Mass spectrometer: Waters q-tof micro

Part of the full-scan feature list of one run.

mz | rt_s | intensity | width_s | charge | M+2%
279.096 | 503 | 8.8e2 | 3 | - | -
194.888 | 503 | 6.6e2 | 3 | - | -
512.416 | 503 | 7.9e2 | 1 | - | -
707.490 | 503 | 7.7e2 | 4 | - | -
413.270 | 503 | 6.1e2 | 3 | - | -
702.415 | 503 | 5.7e2 | 5 | - | -
421.349 | 503 | 4.7e2 | 2 | - | -
173.080 | 503 | 4.6e2 | 3 | - | -
413.265 | 504 | 4.9e2 | 3 | - | -
164.143 | 504 | 4.6e2 | 3 | - | -
614.480 | 504 | 7.4e2 | 3 | - | -
243.943 | 504 | 4.6e2 | 2 | - | -
393.296 | 504 | 4.5e2 | 4 | - | -
267.965 | 504 | 8.3e2 | 2 | - | -
723.509 | 504 | 5.0e2 | 2 | - | -
570.469 | 504 | 6.4e2 | 2 | - | -
194.892 | 504 | 5.8e2 | 3 | - | -
283.176 | 504 | 9.9e2 | 4 | - | -
482.404 | 504 | 6.0e2 | 5 | - | -
217.107 | 504 | 5.7e2 | 2 | - | -
267.970 | 505 | 1.1e3 | 4 | - | -
615.477 | 505 | 8.9e2 | 1 | - | -
105.955 | 505 | 5.5e2 | 2 | - | -
350.250 | 505 | 5.3e2 | 2 | - | -
701.411 | 505 | 1.2e3 | 10 | 1 | -
838.837 | 505 | 5.1e2 | 2 | - | -
146.983 | 505 | 5.1e2 | 2 | - | -
252.945 | 505 | 5.0e2 | 2 | - | -
1062.969 | 505 | 8.4e2 | 2 | - | -
874.738 | 505 | 5.9e2 | 2 | - | -
369.350 | 506 | 1.0e3 | 2 | - | -
362.927 | 506 | 9.3e2 | 2 | - | -
570.455 | 506 | 7.2e2 | 6 | - | -
133.087 | 506 | 7.9e2 | 5 | - | -
736.550 | 506 | 6.0e2 | 4 | - | -
84.960 | 506 | 5.4e2 | 5 | - | -
394.329 | 506 | 5.2e2 | 1 | - | -
129.055 | 506 | 5.0e2 | 5 | - | -
279.094 | 506 | 8.4e2 | 8 | - | -
1040.997 | 506 | 6.8e2 | 2 | 1 | -
789.655 | 506 | 5.8e2 | 2 | - | -
100.112 | 506 | 4.8e2 | 5 | - | -
430.921 | 506 | 8.7e2 | 2 | - | -
873.723 | 506 | 8.5e2 | 1 | - | -
146.980 | 506 | 6.4e2 | 12 | - | -
570.462 | 506 | 5.9e2 | 3 | - | -
468.389 | 506 | 4.8e2 | 4 | - | -
217.104 | 506 | 4.8e2 | 1 | - | -
220.935 | 507 | 8.3e2 | 12 | - | -
773.680 | 507 | 7.0e2 | 3 | - | -
857.753 | 507 | 5.4e2 | 4 | - | -
125.988 | 507 | 4.7e2 | 4 | - | -
242.926 | 507 | 8.3e2 | 7 | - | -
340.355 | 507 | 4.9e2 | 3 | - | -
723.493 | 507 | 5.8e2 | 3 | - | -
211.916 | 507 | 4.6e2 | 2 | - | -
702.422 | 508 | 5.8e2 | 2 | - | -
482.402 | 508 | 5.4e2 | 3 | - | -
407.332 | 508 | 5.3e2 | 5 | - | -
198.957 | 508 | 4.6e2 | 3 | - | -
135.084 | 508 | 9.0e2 | 4 | - | -
89.059 | 508 | 7.2e2 | 4 | - | -
321.318 | 508 | 5.6e2 | 2 | - | -
377.332 | 508 | 5.6e2 | 2 | - | -
946.874 | 508 | 5.5e2 | 2 | - | -
556.447 | 508 | 5.4e2 | 2 | - | -
664.470 | 509 | 1.2e3 | 2 | - | -
114.092 | 509 | 9.5e2 | 8 | - | -
441.303 | 509 | 4.6e2 | 3 | - | -
910.827 | 509 | 5.9e2 | 2 | - | -
931.850 | 509 | 4.6e2 | 4 | - | -
859.769 | 509 | 9.9e2 | 3 | - | -
919.847 | 509 | 9.5e2 | 2 | - | -
512.419 | 509 | 8.2e2 | 2 | - | -
945.854 | 509 | 6.9e2 | 1 | - | -
377.322 | 509 | 5.1e2 | 5 | - | -
911.786 | 509 | 7.0e2 | 2 | - | -
393.297 | 509 | 6.6e2 | 2 | - | -
600.477 | 509 | 5.5e2 | 3 | - | -
468.382 | 509 | 5.0e2 | 2 | - | -
226.180 | 509 | 4.9e2 | 5 | - | -
362.932 | 509 | 9.8e2 | 4 | - | -
875.761 | 509 | 4.7e2 | 2 | - | -
881.829 | 509 | 4.5e2 | 2 | - | -
219.177 | 510 | 8.8e2 | 2 | - | -
302.145 | 510 | 4.5e2 | 3 | - | -
255.952 | 510 | 4.5e2 | 4 | - | -
181.035 | 510 | 1.1e3 | 7 | - | -
893.828 | 510 | 1.1e3 | 2 | 1 | -
339.346 | 510 | 9.2e2 | 2 | - | -
430.915 | 510 | 8.0e2 | 8 | - | -
221.116 | 510 | 4.7e2 | 2 | - | -
242.926 | 510 | 6.5e2 | 3 | - | -
496.418 | 510 | 4.7e2 | 1 | - | -
362.927 | 510 | 1.1e3 | 3 | - | -
178.160 | 510 | 4.7e2 | 5 | - | -
133.085 | 511 | 7.5e2 | 2 | - | -
526.443 | 511 | 6.2e2 | 2 | - | -
906.829 | 511 | 5.4e2 | 3 | - | -
326.397 | 511 | 4.8e2 | 2 | - | -
701.410 | 511 | 1.2e3 | 4 | - | -
181.039 | 512 | 1.2e3 | 2 | - | -
430.910 | 512 | 9.2e2 | 1 | - | -
219.177 | 512 | 6.6e2 | 4 | - | -
878.827 | 512 | 1.0e3 | 2 | - | -
215.127 | 512 | 4.7e2 | 2 | - | -
267.967 | 512 | 1.2e3 | 8 | - | -
723.509 | 512 | 7.2e2 | 4 | - | -
130.967 | 512 | 5.4e2 | 4 | - | -
144.983 | 512 | 1.3e3 | 32 | - | -
240.232 | 512 | 6.3e2 | 4 | - | -
723.493 | 512 | 5.3e2 | 3 | - | -
362.929 | 513 | 1.1e3 | 2 | - | -
1076.993 | 513 | 5.6e2 | 2 | - | -
526.427 | 513 | 7.4e2 | 5 | - | -
430.910 | 513 | 7.9e2 | 1 | - | -
393.296 | 513 | 6.7e2 | 5 | - | -
708.497 | 513 | 9.7e2 | 2 | - | -
279.097 | 513 | 6.9e2 | 2 | - | -
369.350 | 513 | 8.4e2 | 5 | - | -
913.772 | 513 | 8.0e2 | 3 | - | -
283.172 | 513 | 6.8e2 | 2 | - | -
702.413 | 513 | 6.5e2 | 5 | 1 | -
339.347 | 514 | 8.3e2 | 2 | - | -
887.746 | 514 | 7.8e2 | 2 | - | -
866.815 | 514 | 7.2e2 | 2 | - | -
181.046 | 514 | 7.1e2 | 1 | - | -
614.489 | 514 | 5.0e2 | 4 | - | -
327.201 | 514 | 6.2e2 | 4 | - | -
304.302 | 514 | 5.4e2 | 3 | - | -
302.148 | 514 | 5.2e2 | 2 | - | -
151.096 | 514 | 8.4e2 | 20 | - | -
217.107 | 514 | 7.0e2 | 1 | - | -
242.927 | 514 | 6.9e2 | 2 | - | -
133.089 | 515 | 8.5e2 | 4 | - | -
133.068 | 515 | 8.0e2 | 3 | - | -
279.092 | 515 | 7.0e2 | 4 | - | -
914.769 | 515 | 6.2e2 | 2 | - | -
939.775 | 515 | 5.5e2 | 3 | - | -
482.411 | 515 | 5.3e2 | 2 | - | -
241.001 | 515 | 4.9e2 | 4 | - | -
430.915 | 515 | 1.1e3 | 4 | - | -
139.123 | 515 | 6.7e2 | 2 | - | -
570.468 | 515 | 6.0e2 | 1 | - | -
468.385 | 515 | 5.4e2 | 3 | - | -
111.045 | 515 | 5.1e2 | 4 | - | -
540.445 | 515 | 5.0e2 | 3 | - | -
394.327 | 515 | 4.9e2 | 2 | - | -
243.940 | 515 | 5.6e2 | 3 | - | -
340.355 | 515 | 4.5e2 | 2 | - | -
339.342 | 515 | 7.4e2 | 5 | - | -
897.786 | 516 | 6.7e2 | 2 | - | -
892.829 | 516 | 5.2e2 | 4 | 1 | -
100.112 | 516 | 4.5e2 | 3 | - | -
362.925 | 516 | 8.5e2 | 6 | - | -
685.438 | 516 | 1.1e3 | 2 | - | -
887.749 | 516 | 8.1e2 | 2 | - | -
194.887 | 516 | 7.7e2 | 14 | - | -
217.105 | 516 | 6.9e2 | 1 | - | -
327.201 | 516 | 5.0e2 | 3 | - | -
736.538 | 516 | 4.9e2 | 3 | - | -
269.968 | 516 | 1.2e3 | 6 | - | -
570.453 | 516 | 6.6e2 | 6 | - | -
665.456 | 516 | 6.0e2 | 1 | - | -
866.820 | 516 | 7.4e2 | 2 | 1 | -
120.985 | 516 | 6.5e2 | 2 | - | -
376.317 | 516 | 6.4e2 | 2 | - | -
923.813 | 516 | 6.2e2 | 1 | - | -
709.501 | 516 | 5.1e2 | 4 | - | -
192.887 | 517 | 7.9e2 | 2 | - | -
226.185 | 517 | 4.7e2 | 1 | - | -
1091.017 | 517 | 9.8e2 | 3 | 1 | -
871.770 | 517 | 6.9e2 | 5 | - | -
362.921 | 517 | 5.3e2 | 2 | - | -
888.749 | 517 | 5.3e2 | 2 | - | -
512.425 | 517 | 4.6e2 | 3 | - | -
512.411 | 517 | 6.4e2 | 4 | - | -
1107.997 | 517 | 5.1e2 | 2 | - | -
925.764 | 517 | 5.0e2 | 2 | - | -
1069.022 | 517 | 4.8e2 | 2 | - | -
377.324 | 517 | 4.7e2 | 3 | - | -
1090.987 | 517 | 4.7e2 | 2 | - | -
288.920 | 518 | 1.0e3 | 2 | - | -
242.925 | 518 | 9.3e2 | 5 | - | -
145.018 | 518 | 6.6e2 | 2 | - | -
332.328 | 518 | 5.3e2 | 2 | - | -
240.231 | 518 | 5.2e2 | 3 | - | -
241.003 | 519 | 4.8e2 | 6 | - | -
243.942 | 519 | 4.8e2 | 3 | - | -
253.952 | 519 | 4.6e2 | 1 | - | -
468.392 | 519 | 4.8e2 | 3 | - | -
339.345 | 519 | 1.1e3 | 1 | - | -
685.429 | 519 | 9.7e2 | 8 | 1 | -
430.911 | 519 | 8.7e2 | 4 | - | -
233.914 | 519 | 4.8e2 | 8 | - | -
133.092 | 519 | 5.8e2 | 3 | - | -
165.019 | 519 | 5.3e2 | 8 | - | -
146.980 | 519 | 4.7e2 | 6 | - | -
269.965 | 520 | 9.6e2 | 4 | - | -
133.085 | 520 | 7.6e2 | 3 | - | -
